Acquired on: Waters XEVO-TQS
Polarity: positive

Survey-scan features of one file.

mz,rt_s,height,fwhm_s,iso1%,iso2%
111.460,81,3.7e6,35,-,-
129.967,81,3.7e6,8,-,-
55.743,81,3.4e6,14,-,-
181.966,81,3.3e6,10,-,-
204.698,81,3.0e6,20,-,-
150.331,81,3.0e6,18,-,-
61.379,81,2.9e6,12,-,-
129.391,81,2.8e6,16,-,-
86.932,81,2.6e6,35,-,-
217.249,81,2.4e6,8,-,-
143.928,81,2.2e6,10,-,-
181.902,81,2.1e6,33,-,-
195.349,81,2.0e6,20,-,-
98.075,81,1.8e6,27,-,-
194.773,81,1.8e6,24,-,-
217.313,81,1.6e6,14,-,-
194.709,81,1.5e6,16,-,-
60.866,83,7.1e6,16,-,-
204.314,83,3.2e6,14,-,-
279.745,83,2.9e6,55,-,-
195.221,83,2.5e6,14,-,-
188.562,83,2.4e6,33,-,-
144.184,83,2.3e6,20,-,-
161.090,83,2.2e6,12,-,-
175.882,83,2.2e6,22,-,-
214.816,83,2.1e6,35,-,-
204.634,83,1.9e6,16,-,-
130.351,83,1.8e6,20,-,-
204.058,85,3.7e6,16,-,-
203.930,85,2.9e6,18,-,-
204.506,85,2.6e6,20,-,-
140.149,87,1.0e7,12,-,-
139.765,87,9.7e6,12,-,-
140.021,87,9.0e6,12,-,-
139.637,87,8.9e6,14,-,-
139.893,87,8.4e6,12,-,-
188.433,87,7.0e6,10,-,-
187.921,87,5.9e6,22,-,-
188.305,87,5.1e6,12,-,-
188.113,87,4.6e6,22,-,-
